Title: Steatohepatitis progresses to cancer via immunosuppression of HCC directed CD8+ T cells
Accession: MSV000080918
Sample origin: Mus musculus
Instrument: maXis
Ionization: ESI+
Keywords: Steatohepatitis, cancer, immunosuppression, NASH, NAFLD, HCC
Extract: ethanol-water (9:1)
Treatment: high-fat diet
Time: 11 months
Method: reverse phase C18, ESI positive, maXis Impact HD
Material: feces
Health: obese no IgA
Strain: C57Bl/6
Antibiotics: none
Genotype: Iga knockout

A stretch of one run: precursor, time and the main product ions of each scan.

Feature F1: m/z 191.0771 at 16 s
strong (>30%): 122.9259 174.0155 191.0772
medium (5-30%): 106.9546 110.0091 115.0338 124.9259 129.1001 134.0172 175.0004

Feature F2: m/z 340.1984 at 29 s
strong (>30%): 132.1017
medium (5-30%): 86.0951 133.1043 159.0282
weak (<5%): 207.0800

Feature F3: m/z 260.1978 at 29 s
strong (>30%): 86.0936 132.1017 260.1994
medium (5-30%): 84.0785 129.1009 147.0786 243.1719
weak (<5%): 130.0865 143.0826 147.1118

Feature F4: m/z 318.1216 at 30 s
strong (>30%): 137.0454 182.0820
medium (5-30%): 130.0863 132.1015 136.0738 147.0462 165.0548 189.1232 300.1672 316.1395

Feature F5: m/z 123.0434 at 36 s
strong (>30%): 123.0449
medium (5-30%): 95.0476 95.9372
weak (<5%): 78.0332 83.0589

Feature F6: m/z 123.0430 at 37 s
strong (>30%): 123.0431
medium (5-30%): 95.0486 106.0655

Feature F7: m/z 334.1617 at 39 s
strong (>30%): 86.0943 116.0734 130.0491 132.1000 186.1224 214.1220 217.0850 315.1610 332.2402 334.1599

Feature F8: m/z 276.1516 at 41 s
strong (>30%): 129.1007 131.0800 143.1175 159.0782 161.0691 230.1407 258.1371
medium (5-30%): 159.0275 215.0212 258.2536

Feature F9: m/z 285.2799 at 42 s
strong (>30%): 152.0578 257.2491 285.2807
medium (5-30%): 83.0840 95.0825 97.0967 113.0189 258.2552 271.1813 275.2593

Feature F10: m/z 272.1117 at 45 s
strong (>30%): 272.1130
medium (5-30%): 116.0696 147.1128 172.1143 196.0757 200.0659 217.0762 237.8023 248.1328 256.1272

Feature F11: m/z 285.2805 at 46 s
strong (>30%): 152.0568 175.1188 257.2503 275.2594 285.2807
medium (5-30%): 111.0780 139.0525 187.1096 188.1010 237.2222

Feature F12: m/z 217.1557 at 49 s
strong (>30%): 217.1562
medium (5-30%): 86.0961 118.0735 131.0005 155.9749 171.0607 199.1060 201.1221 201.1554
weak (<5%): 174.9931

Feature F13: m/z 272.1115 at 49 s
strong (>30%): 272.1142
medium (5-30%): 123.0173 125.0720 155.0831 158.9872 159.0347 211.1066 227.0585 227.1040 257.1060

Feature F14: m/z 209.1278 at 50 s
strong (>30%): 86.0944 175.1199 200.1251
medium (5-30%): 84.0420 102.0538 130.0840 147.1112 158.1123 177.1285 209.1245

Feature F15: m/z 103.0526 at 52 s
strong (>30%): 103.0525
medium (5-30%): 95.0509

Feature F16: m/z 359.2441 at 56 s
strong (>30%): 357.2587 359.2400
medium (5-30%): 175.1170 187.1084 232.1274 239.0984 244.0931 272.1654 339.2881 357.1368

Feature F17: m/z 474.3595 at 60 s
strong (>30%): 120.0796 166.0864
medium (5-30%): 121.0834 167.0905 272.1088
weak (<5%): 149.0584 173.1312 225.1232

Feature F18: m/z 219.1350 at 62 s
strong (>30%): 132.1041 173.1296 219.1358
medium (5-30%): 86.0946 128.1125 173.0858 177.0129 201.1212
weak (<5%): 174.1310 183.1190

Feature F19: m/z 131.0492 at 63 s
strong (>30%): 86.0940 103.0528 131.0505
medium (5-30%): 84.0400 84.9583 97.0089 104.9957 116.9658
weak (<5%): 104.0539

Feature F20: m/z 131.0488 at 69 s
strong (>30%): 86.0952 103.0530 131.0489
medium (5-30%): 84.9548 102.9705 104.0587 113.0567

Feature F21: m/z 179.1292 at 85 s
strong (>30%): 84.0781 86.0943 179.1292
medium (5-30%): 91.0555 119.0493 125.0688 129.1041 134.9827 135.0322 176.0262

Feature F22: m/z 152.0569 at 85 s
strong (>30%): 152.0582
medium (5-30%): 106.9769 132.9570 135.0293
weak (<5%): 109.9830

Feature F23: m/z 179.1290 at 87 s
strong (>30%): 86.0948 119.0471 129.1021
medium (5-30%): 84.0778 125.0710 135.0698 156.1260 158.0914 165.1349 179.1262

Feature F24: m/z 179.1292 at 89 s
strong (>30%): 86.0942 129.1019 179.1305
medium (5-30%): 84.0790 119.0497 130.0823 147.1147 156.1263 170.0594 175.1172

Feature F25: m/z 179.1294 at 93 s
strong (>30%): 86.0951 179.1288
medium (5-30%): 84.0779 129.1006 130.0627 130.0855 147.1115 175.1200
weak (<5%): 98.9775 137.0582

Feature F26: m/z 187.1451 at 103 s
strong (>30%): 86.0950 130.0856 147.1141 187.1457
medium (5-30%): 84.0792 87.0993 101.1085 129.1031
weak (<5%): 120.0827 140.0705

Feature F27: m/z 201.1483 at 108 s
strong (>30%): 86.0950 175.1190 201.1478
weak (<5%): 84.0823 87.0981 116.0720 129.1024 130.0967 156.1151 158.0931

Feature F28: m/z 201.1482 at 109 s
strong (>30%): 86.0950 175.1198 201.1483
medium (5-30%): 116.0698 130.0949 199.1773
weak (<5%): 112.0854 158.0908 177.1216 179.1233

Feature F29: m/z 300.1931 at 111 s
strong (>30%): 187.1088 300.1944
medium (5-30%): 86.0949 129.1033 175.1198 183.1512 185.1653 188.1102 211.1447 213.1623

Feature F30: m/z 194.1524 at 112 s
strong (>30%): 84.0791 86.0944 129.1374 132.1020
medium (5-30%): 115.1061 120.0798 133.1029 157.1098 183.1476 194.1505

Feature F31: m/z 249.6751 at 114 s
strong (>30%): 86.0952 175.1201 199.1810 227.1772
medium (5-30%): 87.0982 140.0825 200.1844 228.1786
weak (<5%): 116.0692 176.1218

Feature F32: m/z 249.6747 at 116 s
strong (>30%): 86.0951 175.1196 199.1806 227.1755
medium (5-30%): 136.0746 140.0800 158.0923 200.1830 248.1532
weak (<5%): 232.0939

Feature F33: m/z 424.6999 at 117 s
strong (>30%): 120.0797 424.6989
medium (5-30%): 86.0949 121.0829 136.0759 175.1201 191.1194 219.1129 255.1449 343.2084

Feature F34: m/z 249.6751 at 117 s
strong (>30%): 86.0950 175.1213 199.1804
medium (5-30%): 84.0788 87.0986 147.1128 158.0952 172.0802 227.1772 232.0999

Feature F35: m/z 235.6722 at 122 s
strong (>30%): 86.0948 199.1815
medium (5-30%): 84.0786 129.1022 130.0863 147.1136 200.1815 227.1741
weak (<5%): 87.0970 157.1342

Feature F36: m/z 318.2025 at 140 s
strong (>30%): 86.0949 143.1169 173.1290 201.1246 205.1206 318.1988
medium (5-30%): 116.0701 120.0822 127.0856 159.1140

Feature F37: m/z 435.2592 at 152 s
strong (>30%): 86.0947 185.1662 189.1247 213.1617 217.1377 329.1839 329.6838 433.2462
medium (5-30%): 120.0809 245.1327

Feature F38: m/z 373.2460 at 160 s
strong (>30%): 86.0955 132.1018 197.1274 242.1512 243.1349 373.2476
medium (5-30%): 196.1452 215.1394 355.2384 356.2184

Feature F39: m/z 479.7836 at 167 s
strong (>30%): 86.0949 185.1663 213.1612 479.7846
medium (5-30%): 169.0946 201.1238 229.1169 300.1586 328.1889 478.2645

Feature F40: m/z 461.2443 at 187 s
strong (>30%): 86.0953 120.0797 136.0747 229.1550 461.2512
medium (5-30%): 157.0952 159.0943 230.1581 231.1691 459.2634

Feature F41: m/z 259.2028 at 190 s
strong (>30%): 86.0949 160.1326 259.2033
medium (5-30%): 146.1172 185.1684 213.1571
weak (<5%): 87.1012 147.1174 212.0853 241.1556

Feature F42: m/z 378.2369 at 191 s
strong (>30%): 86.0944 120.0794 229.1550 376.2229
medium (5-30%): 129.0993 185.1653 213.1612 233.1651 245.1099 378.2342

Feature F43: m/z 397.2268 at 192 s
strong (>30%): 120.0803 143.1177 171.1135 173.1296 343.8762
medium (5-30%): 86.0951 157.0981 175.1213 201.1239 392.7453

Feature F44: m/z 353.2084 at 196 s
strong (>30%): 86.0945 139.0514 353.2072
medium (5-30%): 84.0403 116.0688 120.0804 121.0397 134.0946 142.0322 182.0518

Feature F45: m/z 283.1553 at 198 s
strong (>30%): 219.1400
medium (5-30%): 86.0962 120.0830 164.0791 177.0905 178.0981 189.1289 217.1274 220.1436 235.1313

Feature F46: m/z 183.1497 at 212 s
strong (>30%): 156.1380 183.1474
medium (5-30%): 123.0553 140.0037 141.9592 157.1417 159.9677 164.0715 167.0991 181.0797

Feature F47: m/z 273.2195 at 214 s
strong (>30%): 86.0949 160.1336 168.1375 237.1615 255.1728 273.2218
medium (5-30%): 161.1348 199.1832 212.1632 256.1744

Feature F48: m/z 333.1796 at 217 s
strong (>30%): 236.1265 333.1806
medium (5-30%): 190.1277 202.1086
weak (<5%): 148.0767 159.0650 237.1274 261.8331 267.1772 297.2294

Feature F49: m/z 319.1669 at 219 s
strong (>30%): 148.0763 166.0871 194.0833 301.1616 319.1678
medium (5-30%): 120.0822 126.0908 159.0621 234.1472 273.1690

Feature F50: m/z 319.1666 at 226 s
strong (>30%): 148.0757 166.0862 194.0817 301.1563 319.1678
medium (5-30%): 134.0610 167.0890 195.0836 273.1597 291.1741

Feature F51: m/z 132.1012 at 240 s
strong (>30%): 86.0946 132.1009
medium (5-30%): 113.9625 129.0299

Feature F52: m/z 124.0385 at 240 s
strong (>30%): 124.0380
weak (<5%): 80.0513

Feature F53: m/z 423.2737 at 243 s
strong (>30%): 86.0951 301.1555 351.2360 369.2414 387.2543 403.2517 405.2688 406.2661 421.1819 421.2591

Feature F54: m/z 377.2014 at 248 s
strong (>30%): 161.1363 209.1175 227.1286 245.1397 277.2188 295.2275
medium (5-30%): 113.0592 151.1107 179.1462 339.1747

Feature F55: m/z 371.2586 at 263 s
strong (>30%): 353.2485 355.2600 371.2591
medium (5-30%): 86.0946 160.1307 211.1546 213.1602 335.2356 351.2215 369.2428

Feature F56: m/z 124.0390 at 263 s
strong (>30%): 124.0378
weak (<5%): 122.0246

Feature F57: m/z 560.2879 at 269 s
strong (>30%): 120.0819 426.3000 444.3096
medium (5-30%): 129.1027 201.1335 211.1468 337.2588 338.2579 427.3101 558.2772

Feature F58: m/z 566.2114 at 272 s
strong (>30%): 445.2275 543.1935 545.2034
medium (5-30%): 411.2210 427.2166 446.2283 463.2411 525.1799 527.1974 544.1997

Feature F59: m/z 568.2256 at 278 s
strong (>30%): 411.2220 429.2335 527.1995 545.2100
medium (5-30%): 393.2098 412.2260 447.2413 509.1964 528.2032 546.2126

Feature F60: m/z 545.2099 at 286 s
strong (>30%): 411.2215 429.3003 430.3058 447.2440 527.2042 545.2081
medium (5-30%): 355.2728 393.2183 409.1811 429.2339

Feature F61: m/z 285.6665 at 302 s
strong (>30%): 215.1215 224.1252 233.1295 242.1378 251.1458 260.1475 263.1519 272.1584
medium (5-30%): 200.1157 206.1164

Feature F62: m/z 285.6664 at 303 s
strong (>30%): 215.1188 224.1277 233.1322 242.1374 251.1399 260.1441 272.1554
medium (5-30%): 199.1468 269.1022 274.1613

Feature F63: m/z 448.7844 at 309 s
strong (>30%): 353.2504 418.2538 431.3157 437.2719 447.2466
medium (5-30%): 271.2117 355.2680 409.2610 411.2312 429.2292

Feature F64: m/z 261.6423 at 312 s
strong (>30%): 214.1129 223.1195 232.1196 241.1257 259.1423
medium (5-30%): 113.1001 163.1499 214.0898 235.1255 250.1313

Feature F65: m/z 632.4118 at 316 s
strong (>30%): 632.4133
medium (5-30%): 355.2634 373.2752 411.2239 429.2341 447.2452 448.2444 465.2544 605.3875 605.9019

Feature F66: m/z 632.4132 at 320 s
strong (>30%): 447.2432 632.4090
medium (5-30%): 182.0828 355.2590 373.2712 391.2694 431.7604 563.0168 583.1509 630.0182

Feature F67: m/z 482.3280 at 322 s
strong (>30%): 75.0246 213.1674 337.2490 428.2993 429.3063 446.3089 447.3122 464.3240
medium (5-30%): 435.3528 465.3222

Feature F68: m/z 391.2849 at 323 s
strong (>30%): 353.2453 355.2644 371.2599 373.2737 389.2708 391.2870
medium (5-30%): 337.2525 354.2454 356.2675 372.2635

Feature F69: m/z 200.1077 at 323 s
strong (>30%): 200.1085
medium (5-30%): 98.9736 106.0641 109.0532 156.0491 157.9514 158.0029 170.1051 183.1417 190.0723

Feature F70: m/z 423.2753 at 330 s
strong (>30%): 389.2683 405.2672 423.2770
medium (5-30%): 145.1007 277.2190 341.2525 353.2511 369.2455 371.2581 387.2600

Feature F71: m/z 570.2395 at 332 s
strong (>30%): 413.2375 511.2050 512.2047
medium (5-30%): 235.1702 280.2421 395.2313 414.2409 431.2456 527.1851 529.2034

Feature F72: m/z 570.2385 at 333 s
strong (>30%): 413.2389 431.2431 511.2129 529.2133 547.2263
medium (5-30%): 509.1695 530.2281 545.2007 567.3744 567.4106

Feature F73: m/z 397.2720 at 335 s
strong (>30%): 397.2717
medium (5-30%): 137.1288 159.1186 189.1654 238.1015 357.2811 363.2581 377.1923 395.2400 395.2959

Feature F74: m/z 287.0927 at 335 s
strong (>30%): 167.0336 287.0947
medium (5-30%): 119.0504 137.0636 147.0458 170.0785 171.0064 221.1461 233.1290 257.2491

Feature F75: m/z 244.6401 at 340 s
strong (>30%): 215.1196 224.1235 233.1314 242.1361
medium (5-30%): 169.0691 170.0803 183.1193 190.0970 206.1199 243.1367

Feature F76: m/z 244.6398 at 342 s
strong (>30%): 224.1267 233.1316 242.1368
medium (5-30%): 81.0673 170.0792 196.0960 197.1087 215.1211 234.1291 243.1376

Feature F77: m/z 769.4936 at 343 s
strong (>30%): 355.2639 373.2762
medium (5-30%): 133.1011 213.1628 247.1722 279.2334 280.2407 356.2661 374.2758 391.2885

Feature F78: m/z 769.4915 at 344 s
strong (>30%): 355.2640 373.2760
medium (5-30%): 245.1522 261.1843 279.2356 337.2527 356.2690 374.2780 375.2796 391.2841

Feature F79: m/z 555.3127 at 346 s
strong (>30%): 455.3155 555.3096
medium (5-30%): 107.0843 120.0781 131.0663 166.0868 193.1199 333.2065 456.3189 553.3779

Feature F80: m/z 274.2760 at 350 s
strong (>30%): 274.2762
medium (5-30%): 139.1115 151.1133 185.1270 224.1267 255.2118 256.1881 262.1159 263.7050 269.1097

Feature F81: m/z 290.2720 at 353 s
strong (>30%): 95.0879 107.0764 113.0572 138.0601 171.1058 174.0893 219.1400 225.1472 231.1420 242.2491

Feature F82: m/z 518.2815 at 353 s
strong (>30%): 413.2397 431.2473 449.2612 467.2722 495.2684
medium (5-30%): 383.2963 387.2513 395.2299 450.2656 495.2238

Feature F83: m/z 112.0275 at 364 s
strong (>30%): 88.0026 93.0184 112.0275
medium (5-30%): 84.0154 97.0092 98.0072 99.0169 100.0141 106.0151 109.0273

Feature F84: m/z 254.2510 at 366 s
strong (>30%): 254.2500
medium (5-30%): 83.0813 133.0816 197.1226 209.1176 224.1115 224.2419 232.1253 238.1494 239.1458

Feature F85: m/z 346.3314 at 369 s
strong (>30%): 310.3146 328.3259 346.3354
medium (5-30%): 81.0680 151.1075 157.1100 173.1205 187.0822 250.1159 277.2169

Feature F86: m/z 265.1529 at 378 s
strong (>30%): 124.8650 131.0811 190.0783 210.1072 223.1013 224.1095 224.1386 254.1463 258.1306 263.1412

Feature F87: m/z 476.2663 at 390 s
strong (>30%): 119.0851 415.2095 476.2696
medium (5-30%): 107.0881 135.0816 145.1070 281.1438 416.2129 473.2900 474.2840

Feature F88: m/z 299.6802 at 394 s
strong (>30%): 256.1522
medium (5-30%): 93.0702 215.1268 238.1317 247.1474 265.1608 266.1623 268.1568 280.2631 281.2780

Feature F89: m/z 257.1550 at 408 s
strong (>30%): 225.1344 234.1402 246.1493
medium (5-30%): 107.0836 216.1314 233.1347 235.1437 237.1449 243.1434 257.1586

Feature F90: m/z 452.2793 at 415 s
strong (>30%): 104.1066 184.0732 311.2587 452.2824
medium (5-30%): 79.0531 125.0003 216.0619 280.2607 312.2640 434.2649

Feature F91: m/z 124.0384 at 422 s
strong (>30%): 124.0389
weak (<5%): 97.0301 114.9645

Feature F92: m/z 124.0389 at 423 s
strong (>30%): 124.0386
weak (<5%): 82.0720

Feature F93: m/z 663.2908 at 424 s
strong (>30%): 337.2744
medium (5-30%): 155.0103 229.0527 234.9776 247.0607 338.2798 361.2737 645.2881 663.2847
weak (<5%): 646.2723

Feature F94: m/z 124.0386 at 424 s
strong (>30%): 124.0383
weak (<5%): 95.0862 116.9728

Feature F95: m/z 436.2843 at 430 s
strong (>30%): 264.2691 436.2853
medium (5-30%): 213.1610 265.2674 282.2820 299.2658 383.2968 384.3027 399.2854 422.2807

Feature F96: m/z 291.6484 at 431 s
strong (>30%): 86.0957 125.0003 184.0744 240.1004
medium (5-30%): 81.0673 118.9212 166.0615 180.9566 229.0730 256.2457

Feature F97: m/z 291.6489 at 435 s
strong (>30%): 91.0484 104.1069 118.9217 124.9951 136.9278 154.9407 156.0398 192.9621 207.0766 240.1018

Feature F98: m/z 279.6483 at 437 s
strong (>30%): 154.9397 184.0732 198.9681 258.0418
medium (5-30%): 104.1042 125.0007 131.0048 136.9324 210.9716 246.9884

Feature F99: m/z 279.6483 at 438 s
strong (>30%): 184.0740 240.0975
medium (5-30%): 104.1083 124.9973 139.0292 154.9358 158.0425 166.0667 198.9706 210.9679

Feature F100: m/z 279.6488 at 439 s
strong (>30%): 118.9194 124.9999 133.0893 180.9590 184.0720 210.9699 228.9773 240.1028 250.1137 258.0324
